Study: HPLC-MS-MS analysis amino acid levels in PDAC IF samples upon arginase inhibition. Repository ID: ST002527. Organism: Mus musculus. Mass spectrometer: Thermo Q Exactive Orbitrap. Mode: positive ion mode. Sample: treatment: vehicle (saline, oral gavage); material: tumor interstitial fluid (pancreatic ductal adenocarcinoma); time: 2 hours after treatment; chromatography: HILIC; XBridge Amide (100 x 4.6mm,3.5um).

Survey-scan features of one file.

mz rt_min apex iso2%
401.229 4.00 2.2e5 -
480.326 4.00 2.1e5 -
436.301 4.00 2.0e5 -
172.133 4.00 1.6e5 -
83.332 4.00 1.4e5 -
422.347 4.00 1.2e5 -
300.253 4.00 1.2e5 -
394.258 4.00 8.0e4 -
137.071 4.00 6.5e4 -
98.919 4.00 6.1e4 -
69.045 4.00 5.8e4 -
288.289 4.02 9.2e5 -
91.052 4.02 5.4e5 -
340.392 4.02 3.9e5 -
366.292 4.02 3.8e5 -
407.279 4.02 2.8e5 -
332.104 4.02 2.8e5 -
334.310 4.02 2.5e5 -
332.552 4.02 2.4e5 -
451.305 4.02 1.8e5 -
240.268 4.02 1.8e5 -
374.341 4.02 1.8e5 -
134.095 4.02 1.8e5 -
429.292 4.02 1.6e5 -
401.192 4.02 9.4e4 -
330.264 4.02 5.3e4 -
270.315 4.04 7.5e5 -
431.177 4.04 5.4e5 -
76.074 4.04 3.7e5 -
67.042 4.04 3.7e5 -
242.284 4.04 3.0e5 -
312.361 4.04 2.6e5 -
212.237 4.04 2.2e5 -
474.326 4.04 2.1e5 -
338.260 4.04 2.0e5 -
386.928 4.04 1.9e5 -
430.300 4.04 1.7e5 -
386.275 4.04 1.6e5 -
473.318 4.04 1.5e5 -
342.248 4.04 1.4e5 -
324.243 4.04 1.2e5 -
369.383 4.04 1.2e5 -
376.356 4.04 1.1e5 -
252.157 4.04 1.0e5 -
76.324 4.04 1.0e5 -
422.284 4.04 9.4e4 -
144.102 4.04 5.8e4 -
424.341 4.07 9.1e5 -
480.344 4.07 8.9e5 -
482.323 4.07 8.8e5 -
494.323 4.07 8.4e5 -
198.052 4.07 8.1e5 -
402.357 4.07 8.0e5 -
430.389 4.07 7.9e5 -
431.239 4.07 7.4e5 -
346.310 4.07 6.6e5 -
466.328 4.07 6.6e5 -
448.341 4.07 6.0e5 -
348.325 4.07 5.6e5 -
353.232 4.07 5.3e5 -
372.310 4.07 5.2e5 -
300.289 4.07 5.1e5 -
370.294 4.07 4.8e5 -
343.295 4.07 4.5e5 -
464.313 4.07 4.2e5 26
96.802 4.07 4.2e5 -
398.325 4.07 4.2e5 -
454.292 4.07 4.1e5 -
371.326 4.07 3.3e5 -
468.308 4.07 3.1e5 -
299.161 4.07 3.1e5 -
480.308 4.07 3.0e5 -
302.305 4.07 2.5e5 -
484.206 4.07 2.5e5 -
215.175 4.07 2.4e5 -
276.268 4.07 2.4e5 -
495.255 4.07 2.3e5 -
387.492 4.07 2.3e5 -
432.191 4.07 2.3e5 -
101.095 4.07 2.3e5 -
402.269 4.07 1.9e5 -
469.196 4.07 1.8e5 -
89.059 4.07 1.8e5 -
184.073 4.07 1.7e5 -
451.229 4.07 1.6e5 -
343.188 4.07 1.6e5 -
349.162 4.07 1.4e5 -
464.335 4.07 1.4e5 -
243.099 4.07 1.3e5 -
328.232 4.07 1.3e5 -
85.504 4.07 1.1e5 -
489.313 4.07 1.1e5 -
423.274 4.07 9.7e4 -
282.279 4.07 9.4e4 -
314.341 4.07 9.4e4 -
452.373 4.07 9.2e4 -
228.159 4.07 9.0e4 -
106.291 4.07 7.6e4 -
158.081 4.07 5.5e4 -
301.285 4.09 7.9e5 -
318.278 4.09 6.5e5 -
329.316 4.09 6.4e5 -
370.259 4.09 5.5e5 30
320.294 4.09 3.9e5 -
228.268 4.09 3.9e5 -
481.240 4.09 3.5e5 -
437.214 4.09 3.5e5 -
467.224 4.09 3.1e5 -
214.253 4.09 2.9e5 -
218.982 4.09 2.5e5 -
416.284 4.09 2.2e5 -
459.487 4.09 2.0e5 -
393.187 4.09 2.0e5 -
460.311 4.09 1.9e5 -
344.278 4.09 1.8e5 -
396.310 4.09 1.7e5 -
246.206 4.09 1.7e5 -
487.518 4.09 1.6e5 -
268.203 4.09 1.6e5 -
446.295 4.09 1.5e5 -
368.280 4.09 1.4e5 -
226.048 4.09 1.0e5 -
454.388 4.09 1.0e5 -
416.372 4.09 9.8e4 -
272.294 4.09 8.4e4 -
252.230 4.09 7.4e4 -
131.081 4.09 7.1e4 -
150.058 4.09 6.6e4 -
148.097 4.09 4.8e4 -
268.131 4.11 2.0e5 -
139.018 4.11 1.8e5 -
279.646 4.11 1.1e5 -
238.987 4.11 5.0e4 -
240.065 4.14 3.3e5 -
104.107 4.14 9.3e4 -
263.031 4.14 7.5e4 -
241.972 4.14 4.1e4 -
245.233 4.16 3.4e5 -
297.991 4.16 3.2e5 -
183.061 4.16 2.7e5 -
158.012 4.16 2.1e5 -
218.033 4.16 2.0e5 -
166.051 4.16 1.6e5 -
211.273 4.16 1.4e5 -
239.977 4.16 1.3e5 -
163.133 4.16 1.3e5 -
198.010 4.16 1.2e5 -
98.975 4.16 1.2e5 -
182.026 4.16 1.0e5 -
224.088 4.16 9.3e4 -
323.040 4.16 8.3e4 -
197.960 4.16 7.2e4 -
208.075 4.16 6.5e4 -
266.152 4.16 4.5e4 -
304.008 4.16 4.2e4 -
199.001 4.19 8.5e5 39
278.955 4.19 6.5e5 -
196.952 4.19 5.3e5 -
294.929 4.19 4.7e5 -
199.999 4.19 3.7e5 -
206.077 4.19 3.6e5 -
339.017 4.19 2.9e5 -
185.021 4.19 2.8e5 -
180.978 4.19 2.6e5 -
129.138 4.19 2.1e5 -
262.982 4.19 2.0e5 -
262.201 4.19 1.6e5 -
213.934 4.19 1.5e5 -
225.072 4.19 1.5e5 -
376.931 4.19 1.5e5 -
360.958 4.19 1.4e5 -
181.022 4.19 1.4e5 -
354.940 4.19 1.3e5 -
102.055 4.19 1.2e5 -
215.223 4.19 9.8e4 -
296.927 4.19 9.1e4 -
446.236 4.19 8.9e4 -
338.966 4.19 8.4e4 -
206.027 4.19 7.6e4 -
379.994 4.19 7.6e4 -
61.029 4.19 7.6e4 -
316.920 4.19 7.3e4 -
240.027 4.19 7.3e4 -
436.943 4.19 7.0e4 -
176.113 4.19 6.5e4 -
260.044 4.19 6.3e4 -
161.993 4.19 6.2e4 -
156.072 4.19 6.2e4 -
214.963 4.19 5.8e4 -
215.931 4.19 5.7e4 -
62.060 4.19 5.7e4 -
254.961 4.19 5.5e4 -
134.060 4.19 5.2e4 -
230.916 4.19 5.0e4 -
314.973 4.19 4.9e4 -
452.918 4.19 4.8e4 -
376.258 4.19 4.6e4 -
270.885 4.19 4.3e4 -
154.215 4.19 4.1e4 -
121.969 4.19 3.6e4 -
